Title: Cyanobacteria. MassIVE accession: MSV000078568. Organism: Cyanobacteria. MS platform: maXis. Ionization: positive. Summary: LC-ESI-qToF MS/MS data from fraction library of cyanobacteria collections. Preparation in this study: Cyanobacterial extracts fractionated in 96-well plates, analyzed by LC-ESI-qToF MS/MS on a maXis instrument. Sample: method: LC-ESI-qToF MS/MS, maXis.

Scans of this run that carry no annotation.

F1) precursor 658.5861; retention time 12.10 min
add_peak(102.121, 13)
add_peak(133.068, 10)
add_peak(154.059, 12)
add_peak(161.057, 33)
add_peak(179.068, 30)
add_peak(184.890, 21)
add_peak(189.055, 24)
add_peak(207.064, 53)
add_peak(225.077, 100)
add_peak(226.075, 21)
add_peak(226.948, 12)
add_peak(243.081, 23)
add_peak(247.156, 11)
add_peak(302.213, 11)
add_peak(310.275, 11)
add_peak(325.086, 18)
add_peak(352.902, 11)
add_peak(355.210, 13)
add_peak(377.193, 27)
add_peak(437.213, 15)
add_peak(485.287, 13)
add_peak(489.317, 71)
add_peak(490.324, 13)
add_peak(495.285, 11)
add_peak(525.281, 10)
add_peak(546.376, 29)
add_peak(549.337, 30)
add_peak(550.344, 16)
add_peak(571.042, 10)
add_peak(601.439, 48)
add_peak(602.448, 22)
add_peak(603.457, 13)
add_peak(655.380, 11)
add_peak(655.582, 14)
add_peak(656.326, 10)
add_peak(656.502, 16)

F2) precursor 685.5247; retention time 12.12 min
add_peak(135.009, 11)
add_peak(158.966, 10)
add_peak(207.065, 9)
add_peak(225.075, 14)
add_peak(226.948, 27)
add_peak(243.954, 10)
add_peak(265.957, 9)
add_peak(291.159, 9)
add_peak(311.949, 11)
add_peak(315.181, 10)
add_peak(324.251, 10)
add_peak(337.027, 10)
add_peak(343.215, 10)
add_peak(356.210, 9)
add_peak(357.225, 9)
add_peak(362.930, 11)
add_peak(363.192, 11)
add_peak(419.234, 9)
add_peak(430.911, 17)
add_peak(435.210, 8)
add_peak(447.274, 9)
add_peak(469.923, 9)
add_peak(498.902, 9)
add_peak(566.889, 9)
add_peak(585.865, 14)
add_peak(599.557, 8)
add_peak(618.365, 9)
add_peak(620.356, 12)
add_peak(620.921, 10)
add_peak(644.967, 9)
add_peak(669.191, 10)
add_peak(681.572, 8)
add_peak(681.764, 8)
add_peak(682.639, 8)
add_peak(683.429, 100)
add_peak(683.601, 8)

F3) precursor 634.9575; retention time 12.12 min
add_peak(90.975, 8)
add_peak(118.083, 10)
add_peak(158.962, 71)
add_peak(160.975, 9)
add_peak(165.168, 10)
add_peak(194.993, 9)
add_peak(226.950, 79)
add_peak(227.957, 8)
add_peak(255.164, 9)
add_peak(265.963, 8)
add_peak(311.303, 7)
add_peak(325.061, 9)
add_peak(327.131, 8)
add_peak(333.951, 8)
add_peak(360.168, 8)
add_peak(362.925, 100)
add_peak(363.929, 13)
add_peak(365.084, 10)
add_peak(375.202, 8)
add_peak(397.131, 8)
add_peak(430.916, 56)
add_peak(431.915, 8)
add_peak(433.020, 9)
add_peak(433.895, 7)
add_peak(486.353, 10)
add_peak(487.354, 8)
add_peak(498.902, 7)
add_peak(508.930, 8)
add_peak(510.224, 7)
add_peak(565.114, 10)
add_peak(569.312, 7)
add_peak(570.348, 12)
add_peak(599.625, 7)
add_peak(619.578, 8)
add_peak(632.358, 9)
add_peak(633.452, 20)

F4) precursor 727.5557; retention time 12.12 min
add_peak(133.089, 12)
add_peak(158.962, 7)
add_peak(204.986, 9)
add_peak(226.950, 14)
add_peak(232.989, 8)
add_peak(265.956, 7)
add_peak(294.927, 9)
add_peak(320.859, 8)
add_peak(320.891, 7)
add_peak(339.982, 7)
add_peak(362.927, 7)
add_peak(430.188, 10)
add_peak(445.352, 8)
add_peak(447.884, 7)
add_peak(456.925, 7)
add_peak(489.329, 8)
add_peak(498.919, 7)
add_peak(642.341, 7)
add_peak(643.360, 10)
add_peak(657.357, 13)
add_peak(658.496, 12)
add_peak(659.494, 9)
add_peak(661.462, 18)
add_peak(662.471, 10)
add_peak(683.808, 11)
add_peak(685.235, 8)
add_peak(685.434, 100)
add_peak(685.538, 19)
add_peak(686.442, 72)
add_peak(687.440, 40)
add_peak(698.462, 7)
add_peak(723.472, 7)
add_peak(723.608, 9)
add_peak(725.451, 13)
add_peak(725.509, 9)
add_peak(725.681, 8)

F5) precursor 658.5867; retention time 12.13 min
add_peak(123.078, 30)
add_peak(151.077, 27)
add_peak(158.967, 28)
add_peak(161.055, 37)
add_peak(179.072, 25)
add_peak(184.885, 37)
add_peak(189.056, 26)
add_peak(197.080, 36)
add_peak(207.064, 27)
add_peak(208.066, 32)
add_peak(216.929, 25)
add_peak(225.075, 100)
add_peak(225.114, 28)
add_peak(252.877, 30)
add_peak(253.878, 31)
add_peak(258.116, 28)
add_peak(258.148, 30)
add_peak(317.666, 24)
add_peak(323.123, 25)
add_peak(325.083, 24)
add_peak(387.228, 24)
add_peak(419.210, 24)
add_peak(429.227, 25)
add_peak(474.931, 24)
add_peak(489.317, 83)
add_peak(490.321, 31)
add_peak(543.436, 24)
add_peak(546.374, 93)
add_peak(547.357, 24)
add_peak(548.395, 31)
add_peak(549.341, 60)
add_peak(550.356, 37)
add_peak(601.447, 87)
add_peak(602.441, 49)
add_peak(621.938, 30)
add_peak(656.490, 56)

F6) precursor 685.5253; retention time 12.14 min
add_peak(150.977, 6)
add_peak(158.962, 13)
add_peak(162.014, 5)
add_peak(226.950, 20)
add_peak(235.215, 7)
add_peak(260.937, 5)
add_peak(271.083, 6)
add_peak(287.149, 5)
add_peak(297.280, 6)
add_peak(331.222, 6)
add_peak(341.021, 11)
add_peak(355.062, 5)
add_peak(362.924, 6)
add_peak(378.889, 5)
add_peak(395.879, 5)
add_peak(412.906, 5)
add_peak(448.967, 5)
add_peak(456.857, 5)
add_peak(457.266, 5)
add_peak(472.895, 6)
add_peak(474.931, 6)
add_peak(482.954, 5)
add_peak(487.939, 6)
add_peak(495.560, 5)
add_peak(562.312, 6)
add_peak(564.390, 6)
add_peak(604.562, 6)
add_peak(615.340, 8)
add_peak(616.086, 6)
add_peak(619.469, 6)
add_peak(620.405, 7)
add_peak(634.868, 8)
add_peak(681.593, 5)
add_peak(682.321, 6)
add_peak(683.434, 100)
add_peak(683.587, 6)

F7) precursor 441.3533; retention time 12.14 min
add_peak(122.100, 34)
add_peak(153.090, 47)
add_peak(187.007, 49)
add_peak(215.053, 39)
add_peak(215.089, 40)
add_peak(241.041, 39)
add_peak(313.100, 46)
add_peak(347.231, 50)
add_peak(369.186, 35)
add_peak(371.168, 28)
add_peak(437.242, 32)
add_peak(438.231, 61)
add_peak(438.502, 42)
add_peak(439.248, 100)
add_peak(439.328, 43)
add_peak(439.505, 68)

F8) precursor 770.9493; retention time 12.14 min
add_peak(132.988, 9)
add_peak(158.964, 20)
add_peak(173.149, 7)
add_peak(186.088, 8)
add_peak(226.950, 100)
add_peak(228.967, 7)
add_peak(232.070, 8)
add_peak(233.199, 10)
add_peak(242.932, 7)
add_peak(263.124, 7)
add_peak(265.956, 9)
add_peak(295.033, 8)
add_peak(301.000, 7)
add_peak(352.898, 9)
add_peak(362.924, 33)
add_peak(401.944, 9)
add_peak(430.915, 27)
add_peak(431.913, 10)
add_peak(447.897, 7)
add_peak(494.232, 8)
add_peak(498.901, 22)
add_peak(535.938, 7)
add_peak(541.925, 9)
add_peak(566.888, 32)
add_peak(568.886, 7)
add_peak(569.308, 8)
add_peak(614.407, 9)
add_peak(631.288, 7)
add_peak(634.872, 38)
add_peak(635.876, 10)
add_peak(638.469, 11)
add_peak(673.869, 7)
add_peak(702.861, 18)
add_peak(765.536, 7)
add_peak(767.536, 11)
add_peak(768.529, 8)

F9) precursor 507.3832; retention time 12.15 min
add_peak(155.071, 27)
add_peak(158.959, 23)
add_peak(167.004, 19)
add_peak(185.833, 18)
add_peak(233.987, 25)
add_peak(238.947, 23)
add_peak(240.265, 24)
add_peak(255.284, 22)
add_peak(257.148, 21)
add_peak(265.966, 19)
add_peak(270.974, 20)
add_peak(371.887, 26)
add_peak(372.160, 20)
add_peak(373.158, 18)
add_peak(394.894, 21)
add_peak(423.168, 22)
add_peak(429.957, 18)
add_peak(436.930, 20)
add_peak(437.229, 64)
add_peak(438.243, 33)
add_peak(438.458, 19)
add_peak(441.293, 44)
add_peak(441.347, 24)
add_peak(460.266, 18)
add_peak(469.323, 17)
add_peak(474.320, 24)
add_peak(493.511, 21)
add_peak(503.312, 20)
add_peak(504.510, 18)
add_peak(505.180, 22)
add_peak(505.264, 18)
add_peak(505.326, 40)
add_peak(505.541, 100)

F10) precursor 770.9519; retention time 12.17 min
add_peak(90.974, 9)
add_peak(122.097, 9)
add_peak(135.011, 10)
add_peak(158.962, 58)
add_peak(194.999, 9)
add_peak(226.950, 100)
add_peak(227.957, 11)
add_peak(255.873, 10)
add_peak(265.958, 9)
add_peak(282.946, 10)
add_peak(294.933, 14)
add_peak(321.869, 9)
add_peak(325.273, 9)
add_peak(333.958, 9)
add_peak(362.924, 26)
add_peak(368.969, 10)
add_peak(399.021, 12)
add_peak(430.916, 31)
add_peak(431.918, 13)
add_peak(433.932, 10)
add_peak(437.817, 9)
add_peak(441.296, 10)
add_peak(451.327, 9)
add_peak(460.219, 9)
add_peak(469.929, 12)
add_peak(498.904, 33)
add_peak(502.932, 10)
add_peak(523.480, 9)
add_peak(536.339, 9)
add_peak(566.888, 39)
add_peak(568.895, 10)
add_peak(634.876, 19)
add_peak(701.374, 10)
add_peak(702.370, 9)
add_peak(767.518, 12)
add_peak(768.744, 12)

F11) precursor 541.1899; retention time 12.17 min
add_peak(82.988, 41)
add_peak(117.094, 61)
add_peak(122.096, 59)
add_peak(135.003, 72)
add_peak(147.069, 43)
add_peak(158.004, 40)
add_peak(200.952, 47)
add_peak(204.070, 48)
add_peak(224.878, 39)
add_peak(226.949, 84)
add_peak(255.281, 41)
add_peak(262.018, 44)
add_peak(270.970, 41)
add_peak(283.311, 40)
add_peak(285.049, 56)
add_peak(336.838, 40)
add_peak(336.931, 67)
add_peak(337.137, 55)
add_peak(404.162, 46)
add_peak(405.006, 59)
add_peak(475.174, 51)
add_peak(478.477, 41)
add_peak(492.557, 42)
add_peak(505.090, 44)
add_peak(505.752, 40)
add_peak(506.118, 62)
add_peak(507.811, 100)
add_peak(520.602, 49)
add_peak(521.129, 53)
add_peak(521.547, 41)
add_peak(522.131, 41)
add_peak(523.134, 46)
add_peak(538.159, 41)
add_peak(538.591, 74)
add_peak(539.318, 59)
add_peak(539.594, 64)

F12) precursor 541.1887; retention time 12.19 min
add_peak(129.991, 39)
add_peak(134.999, 42)
add_peak(148.077, 33)
add_peak(158.969, 42)
add_peak(186.123, 35)
add_peak(212.232, 40)
add_peak(226.946, 100)
add_peak(239.098, 42)
add_peak(254.290, 38)
add_peak(259.102, 39)
add_peak(269.303, 38)
add_peak(270.976, 56)
add_peak(276.159, 42)
add_peak(283.050, 36)
add_peak(283.318, 36)
add_peak(297.235, 34)
add_peak(299.065, 59)
add_peak(300.074, 43)
add_peak(319.247, 46)
add_peak(328.988, 38)
add_peak(340.390, 33)
add_peak(362.920, 39)
add_peak(405.187, 33)
add_peak(407.972, 34)
add_peak(458.939, 58)
add_peak(459.947, 35)
add_peak(471.322, 38)
add_peak(493.569, 37)
add_peak(505.111, 51)
add_peak(523.116, 35)
add_peak(538.166, 36)
add_peak(538.333, 34)
add_peak(538.597, 52)
add_peak(539.269, 44)
add_peak(539.316, 62)
add_peak(539.408, 98)

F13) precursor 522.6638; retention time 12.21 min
add_peak(165.094, 22)
add_peak(195.998, 22)
add_peak(218.926, 28)
add_peak(221.235, 25)
add_peak(226.065, 19)
add_peak(226.952, 20)
add_peak(233.154, 17)
add_peak(269.297, 20)
add_peak(270.314, 100)
add_peak(298.345, 17)
add_peak(298.764, 22)
add_peak(317.894, 19)
add_peak(320.860, 19)
add_peak(330.857, 26)
add_peak(412.406, 25)
add_peak(436.482, 22)
add_peak(443.298, 20)
add_peak(455.322, 20)
add_peak(465.523, 24)
add_peak(466.242, 20)
add_peak(483.326, 22)
add_peak(485.288, 18)
add_peak(486.271, 21)
add_peak(492.297, 17)
add_peak(492.553, 20)
add_peak(515.336, 19)
add_peak(518.820, 18)
add_peak(519.294, 17)
add_peak(519.339, 26)
add_peak(519.537, 18)
add_peak(519.831, 18)
add_peak(520.190, 17)
add_peak(520.574, 53)
add_peak(520.814, 34)

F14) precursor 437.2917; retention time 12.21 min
add_peak(165.004, 53)
add_peak(184.893, 54)
add_peak(232.981, 42)
add_peak(254.878, 42)
add_peak(262.096, 42)
add_peak(265.960, 46)
add_peak(300.970, 93)
add_peak(331.174, 58)
add_peak(353.145, 45)
add_peak(370.266, 46)
add_peak(371.170, 49)
add_peak(374.302, 42)
add_peak(391.202, 48)
add_peak(393.026, 65)
add_peak(397.967, 38)
add_peak(430.008, 49)
add_peak(431.801, 46)
add_peak(434.294, 100)
add_peak(435.218, 42)
add_peak(435.263, 48)

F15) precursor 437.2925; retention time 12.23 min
add_peak(145.108, 42)
add_peak(184.889, 92)
add_peak(265.971, 53)
add_peak(270.978, 52)
add_peak(298.964, 40)
add_peak(305.976, 48)
add_peak(306.317, 42)
add_peak(308.155, 43)
add_peak(320.863, 53)
add_peak(320.899, 41)
add_peak(321.152, 49)
add_peak(371.163, 100)
add_peak(372.160, 43)
add_peak(433.800, 53)
add_peak(434.248, 50)
add_peak(434.291, 58)
add_peak(435.214, 44)
add_peak(435.285, 40)

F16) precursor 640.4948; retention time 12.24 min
add_peak(123.113, 50)
add_peak(178.116, 40)
add_peak(186.893, 49)
add_peak(189.089, 39)
add_peak(197.970, 40)
add_peak(199.094, 34)
add_peak(226.950, 34)
add_peak(228.140, 34)
add_peak(255.243, 37)
add_peak(282.953, 43)
add_peak(283.263, 38)
add_peak(284.260, 63)
add_peak(294.955, 38)
add_peak(301.204, 35)
add_peak(302.169, 39)
add_peak(352.898, 38)
add_peak(375.197, 43)
add_peak(385.171, 37)
add_peak(436.930, 37)
add_peak(437.872, 100)
add_peak(444.967, 37)
add_peak(469.928, 36)
add_peak(497.312, 46)
add_peak(499.027, 40)
add_peak(506.936, 34)
add_peak(515.882, 38)
add_peak(535.589, 40)
add_peak(556.242, 35)
add_peak(569.311, 73)
add_peak(570.318, 41)
add_peak(575.876, 37)
add_peak(577.845, 50)
add_peak(605.865, 34)
add_peak(638.299, 44)
add_peak(638.374, 39)
add_peak(638.622, 34)

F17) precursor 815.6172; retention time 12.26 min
add_peak(135.006, 34)
add_peak(149.139, 31)
add_peak(150.125, 52)
add_peak(158.965, 68)
add_peak(175.035, 36)
add_peak(201.172, 52)
add_peak(226.950, 100)
add_peak(244.993, 33)
add_peak(256.969, 37)
add_peak(265.956, 36)
add_peak(300.897, 31)
add_peak(303.165, 39)
add_peak(310.984, 36)
add_peak(362.927, 33)
add_peak(363.003, 30)
add_peak(363.189, 43)
add_peak(371.212, 30)
add_peak(378.897, 36)
add_peak(380.918, 39)
add_peak(401.941, 46)
add_peak(422.881, 33)
add_peak(430.902, 33)
add_peak(446.899, 31)
add_peak(447.947, 30)
add_peak(448.959, 30)
add_peak(455.323, 40)
add_peak(508.576, 34)
add_peak(515.892, 41)
add_peak(522.292, 35)
add_peak(561.260, 38)
add_peak(651.859, 31)
add_peak(685.558, 30)
add_peak(747.349, 33)
add_peak(787.502, 33)
add_peak(811.500, 30)
add_peak(813.556, 37)

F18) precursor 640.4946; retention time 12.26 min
add_peak(107.976, 49)
add_peak(158.964, 71)
add_peak(167.007, 47)
add_peak(199.094, 51)
add_peak(226.952, 62)
add_peak(243.938, 44)
add_peak(255.240, 45)
add_peak(282.317, 41)
add_peak(283.269, 48)
add_peak(283.318, 50)
add_peak(301.173, 43)
add_peak(309.165, 51)
add_peak(311.297, 97)
add_peak(328.136, 39)
add_peak(329.038, 39)
add_peak(347.168, 44)
add_peak(367.125, 40)
add_peak(371.162, 67)
add_peak(434.019, 44)
add_peak(439.150, 39)
add_peak(472.889, 39)
add_peak(498.897, 40)
add_peak(505.945, 42)
add_peak(507.138, 51)
add_peak(507.320, 45)
add_peak(521.583, 39)
add_peak(537.916, 41)
add_peak(553.302, 45)
add_peak(566.895, 40)
add_peak(567.875, 52)
add_peak(608.385, 60)
add_peak(609.878, 40)
add_peak(637.413, 68)
add_peak(638.598, 50)
add_peak(638.676, 40)
add_peak(640.496, 100)

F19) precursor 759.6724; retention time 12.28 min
add_peak(158.965, 18)
add_peak(197.975, 26)
add_peak(198.971, 21)
add_peak(207.066, 22)
add_peak(226.951, 32)
add_peak(227.963, 37)
add_peak(270.989, 19)
add_peak(276.940, 19)
add_peak(282.956, 18)
add_peak(294.958, 19)
add_peak(327.978, 18)
add_peak(405.200, 20)
add_peak(405.307, 30)
add_peak(408.318, 20)
add_peak(424.131, 22)
add_peak(443.943, 20)
add_peak(469.930, 25)
add_peak(472.442, 18)
add_peak(502.344, 19)
add_peak(504.232, 18)
add_peak(513.954, 23)
add_peak(517.320, 29)
add_peak(535.328, 67)
add_peak(584.403, 19)
add_peak(645.419, 37)
add_peak(647.444, 81)
add_peak(648.462, 21)
add_peak(649.457, 18)
add_peak(697.519, 31)
add_peak(728.500, 20)
add_peak(756.459, 29)
add_peak(756.531, 75)
add_peak(757.025, 66)
add_peak(757.452, 31)
add_peak(757.537, 100)
add_peak(757.741, 22)

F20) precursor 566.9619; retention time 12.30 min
add_peak(158.072, 9)
add_peak(158.963, 34)
add_peak(208.945, 7)
add_peak(213.071, 7)
add_peak(226.952, 80)
add_peak(227.956, 22)
add_peak(228.212, 8)
add_peak(240.266, 16)
add_peak(265.962, 7)
add_peak(282.284, 8)
add_peak(282.313, 19)
add_peak(285.291, 7)
add_peak(294.939, 35)
add_peak(295.941, 10)
add_peak(296.330, 7)
add_peak(305.144, 9)
add_peak(319.279, 9)
add_peak(326.024, 7)
add_peak(347.020, 9)
add_peak(362.926, 100)
add_peak(430.913, 58)
add_peak(431.918, 8)
add_peak(436.498, 8)
add_peak(447.922, 7)
add_peak(458.970, 12)
add_peak(466.530, 7)
add_peak(478.536, 8)
add_peak(510.558, 9)
add_peak(515.190, 7)
add_peak(520.582, 7)
add_peak(534.847, 7)
add_peak(553.405, 9)
add_peak(564.591, 10)
add_peak(565.325, 13)
add_peak(565.371, 11)
add_peak(565.445, 10)

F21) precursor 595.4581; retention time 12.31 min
add_peak(90.976, 41)
add_peak(172.114, 31)
add_peak(175.027, 30)
add_peak(221.086, 26)
add_peak(226.951, 100)
add_peak(226.984, 27)
add_peak(268.300, 26)
add_peak(282.318, 52)
add_peak(283.274, 28)
add_peak(287.311, 30)
add_peak(296.334, 50)
add_peak(321.864, 30)
add_peak(323.163, 28)
add_peak(325.083, 45)
add_peak(331.182, 26)
add_peak(340.375, 30)
add_peak(353.089, 26)
add_peak(362.925, 59)
add_peak(378.909, 31)
add_peak(392.939, 26)
add_peak(425.172, 34)
add_peak(455.480, 41)
add_peak(456.088, 27)
add_peak(456.825, 28)
add_peak(464.533, 29)
add_peak(469.235, 26)
add_peak(475.040, 31)
add_peak(509.254, 28)
add_peak(525.289, 57)
add_peak(525.431, 26)
add_peak(551.595, 30)
add_peak(562.322, 34)
add_peak(564.863, 31)
add_peak(592.304, 32)
add_peak(593.337, 30)
add_peak(593.388, 39)

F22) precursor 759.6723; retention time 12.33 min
add_peak(135.002, 15)
add_peak(158.966, 30)
add_peak(197.976, 16)
add_peak(221.086, 14)
add_peak(225.036, 14)
add_peak(226.949, 65)
add_peak(257.132, 16)
add_peak(282.313, 15)
add_peak(285.045, 15)
add_peak(285.109, 13)
add_peak(342.010, 17)
add_peak(351.172, 16)
add_peak(360.145, 15)
add_peak(414.298, 13)
add_peak(418.916, 14)
add_peak(448.115, 16)
add_peak(474.935, 13)
add_peak(498.892, 32)
add_peak(500.311, 13)
add_peak(515.899, 15)
add_peak(535.324, 24)
add_peak(536.325, 28)
add_peak(545.665, 14)
add_peak(551.402, 14)
add_peak(605.889, 15)
add_peak(608.393, 15)
add_peak(647.447, 100)
add_peak(648.446, 36)
add_peak(698.535, 15)
add_peak(755.457, 15)
add_peak(756.441, 14)
add_peak(756.534, 66)
add_peak(757.024, 46)
add_peak(757.456, 25)
add_peak(757.537, 40)
add_peak(758.030, 15)

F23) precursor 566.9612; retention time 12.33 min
add_peak(140.082, 8)
add_peak(158.964, 39)
add_peak(160.967, 8)
add_peak(178.120, 10)
add_peak(226.952, 100)
add_peak(227.956, 7)
add_peak(242.244, 9)
add_peak(265.958, 8)
add_peak(282.317, 8)
add_peak(284.284, 8)
add_peak(286.313, 7)
add_peak(294.934, 30)
add_peak(294.985, 10)
add_peak(295.029, 11)
add_peak(300.976, 7)
add_peak(307.316, 7)
add_peak(311.185, 9)
add_peak(343.137, 8)
add_peak(362.925, 70)
add_peak(363.925, 13)
add_peak(364.933, 8)
add_peak(401.936, 9)
add_peak(403.330, 8)
add_peak(430.912, 57)
add_peak(431.927, 8)
add_peak(432.923, 10)
add_peak(510.556, 9)
add_peak(526.941, 8)
add_peak(527.946, 9)
add_peak(529.814, 12)
add_peak(531.317, 9)
add_peak(532.852, 10)
add_peak(536.329, 10)
add_peak(563.382, 7)
add_peak(564.601, 8)
add_peak(565.324, 14)

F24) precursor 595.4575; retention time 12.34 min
add_peak(90.976, 41)
add_peak(139.106, 42)
add_peak(158.960, 93)
add_peak(169.083, 46)
add_peak(173.076, 34)
add_peak(184.890, 37)
add_peak(217.106, 41)
add_peak(226.951, 100)
add_peak(226.981, 37)
add_peak(241.281, 38)
add_peak(245.089, 33)
add_peak(254.284, 35)
add_peak(265.956, 37)
add_peak(271.158, 43)
add_peak(286.313, 35)
add_peak(287.142, 34)
add_peak(295.973, 47)
add_peak(324.363, 41)
add_peak(367.402, 39)
add_peak(383.161, 34)
add_peak(391.897, 38)
add_peak(406.212, 37)
add_peak(430.923, 50)
add_peak(459.097, 34)
add_peak(492.587, 45)
add_peak(525.285, 64)
add_peak(526.294, 45)
add_peak(527.315, 41)
add_peak(538.583, 38)
add_peak(539.282, 35)
add_peak(539.601, 36)
add_peak(558.853, 39)
add_peak(591.882, 47)
add_peak(592.555, 40)
add_peak(593.337, 58)
add_peak(593.413, 47)

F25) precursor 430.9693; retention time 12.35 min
add_peak(134.995, 5)
add_peak(136.070, 6)
add_peak(156.995, 6)
add_peak(158.963, 20)
add_peak(163.113, 4)
add_peak(198.951, 5)
add_peak(226.950, 100)
add_peak(227.956, 4)
add_peak(228.961, 4)
add_peak(249.109, 5)
add_peak(250.880, 5)
add_peak(261.123, 4)
add_peak(296.285, 4)
add_peak(311.303, 4)
add_peak(343.167, 4)
add_peak(352.281, 4)
add_peak(376.166, 5)
add_peak(387.137, 5)
add_peak(429.183, 5)
add_peak(429.276, 5)
add_peak(429.315, 23)

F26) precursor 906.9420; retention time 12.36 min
add_peak(90.974, 5)
add_peak(158.964, 5)
add_peak(177.134, 5)
add_peak(226.950, 100)
add_peak(227.951, 7)
add_peak(243.950, 7)
add_peak(245.133, 5)
add_peak(247.240, 7)
add_peak(256.961, 6)
add_peak(265.963, 7)
add_peak(277.191, 6)
add_peak(283.264, 5)
add_peak(294.939, 15)
add_peak(325.064, 7)
add_peak(354.196, 6)
add_peak(358.209, 6)
add_peak(362.927, 18)
add_peak(430.914, 18)
add_peak(431.918, 7)
add_peak(494.560, 7)
add_peak(498.894, 13)
add_peak(541.897, 5)
add_peak(558.373, 5)
add_peak(626.840, 5)
add_peak(627.239, 6)
add_peak(634.876, 23)
add_peak(702.854, 14)
add_peak(759.581, 10)
add_peak(770.854, 10)
add_peak(772.472, 5)
add_peak(772.837, 6)
add_peak(838.839, 7)
add_peak(839.572, 5)
add_peak(903.576, 9)
add_peak(903.776, 6)
add_peak(904.570, 12)

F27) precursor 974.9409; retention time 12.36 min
add_peak(158.963, 17)
add_peak(209.037, 10)
add_peak(209.123, 10)
add_peak(226.949, 100)
add_peak(228.952, 9)
add_peak(232.980, 9)
add_peak(261.117, 25)
add_peak(264.096, 11)
add_peak(265.958, 17)
add_peak(294.988, 9)
add_peak(315.050, 12)
add_peak(335.094, 9)
add_peak(351.105, 9)
add_peak(362.922, 34)
add_peak(402.930, 9)
add_peak(430.914, 19)
add_peak(463.079, 13)
add_peak(471.286, 9)
add_peak(474.946, 10)
add_peak(498.891, 14)
add_peak(526.297, 10)
add_peak(537.918, 15)
add_peak(566.880, 9)
add_peak(633.835, 9)
add_peak(670.494, 11)
add_peak(702.862, 21)
add_peak(770.851, 13)
add_peak(801.631, 10)
add_peak(802.533, 14)
add_peak(808.650, 10)
add_peak(837.930, 10)
add_peak(838.829, 13)
add_peak(839.846, 15)
add_peak(840.843, 10)
add_peak(906.972, 9)
add_peak(913.665, 13)

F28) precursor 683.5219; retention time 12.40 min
add_peak(130.156, 26)
add_peak(158.963, 55)
add_peak(209.042, 35)
add_peak(218.920, 35)
add_peak(226.951, 100)
add_peak(230.917, 26)
add_peak(276.943, 24)
add_peak(288.159, 27)
add_peak(291.126, 33)
add_peak(297.276, 54)
add_peak(298.296, 30)
add_peak(321.865, 28)
add_peak(362.923, 39)
add_peak(364.921, 24)
add_peak(371.266, 31)
add_peak(401.925, 25)
add_peak(413.129, 29)
add_peak(420.830, 24)
add_peak(422.072, 24)
add_peak(461.903, 32)
add_peak(488.511, 28)
add_peak(492.208, 29)
add_peak(495.273, 23)
add_peak(527.244, 25)
add_peak(596.414, 26)
add_peak(597.318, 26)
add_peak(613.339, 50)
add_peak(614.359, 27)
add_peak(614.985, 25)
add_peak(615.341, 29)
add_peak(617.866, 35)
add_peak(619.598, 24)
add_peak(629.400, 39)
add_peak(650.935, 31)
add_peak(680.420, 32)
add_peak(681.427, 55)

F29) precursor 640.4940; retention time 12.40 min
add_peak(162.014, 31)
add_peak(163.054, 37)
add_peak(200.058, 36)
add_peak(215.106, 39)
add_peak(216.884, 28)
add_peak(226.955, 100)
add_peak(233.993, 35)
add_peak(243.948, 31)
add_peak(252.871, 31)
add_peak(255.231, 33)
add_peak(282.321, 35)
add_peak(311.298, 35)
add_peak(358.317, 31)
add_peak(371.166, 37)
add_peak(430.902, 35)
add_peak(432.913, 30)
add_peak(437.147, 39)
add_peak(469.212, 43)
add_peak(490.876, 32)
add_peak(492.566, 31)
add_peak(504.934, 39)
add_peak(521.606, 35)
add_peak(553.288, 33)
add_peak(559.277, 35)
add_peak(567.876, 30)
add_peak(569.311, 43)
add_peak(569.423, 35)
add_peak(573.314, 30)
add_peak(575.431, 55)
add_peak(608.100, 31)
add_peak(626.513, 30)
add_peak(629.830, 31)
add_peak(634.473, 30)
add_peak(636.449, 31)
add_peak(638.238, 32)
add_peak(638.675, 57)

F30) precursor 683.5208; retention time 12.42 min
add_peak(122.095, 40)
add_peak(133.984, 37)
add_peak(150.130, 40)
add_peak(158.967, 33)
add_peak(193.000, 43)
add_peak(197.972, 30)
add_peak(226.951, 100)
add_peak(243.112, 36)
add_peak(248.108, 31)
add_peak(255.119, 28)
add_peak(255.230, 31)
add_peak(263.118, 28)
add_peak(294.934, 60)
add_peak(311.324, 34)
add_peak(313.181, 28)
add_peak(327.138, 29)
add_peak(341.992, 29)
add_peak(346.023, 31)
add_peak(356.068, 31)
add_peak(420.217, 30)
add_peak(431.337, 30)
add_peak(446.134, 30)
add_peak(481.219, 31)
add_peak(498.906, 29)
add_peak(523.603, 28)
add_peak(525.302, 37)
add_peak(545.020, 38)
add_peak(555.373, 30)
add_peak(576.649, 30)
add_peak(584.243, 30)
add_peak(595.369, 29)
add_peak(597.327, 28)
add_peak(613.332, 35)
add_peak(619.499, 40)
add_peak(681.493, 45)
add_peak(681.560, 35)
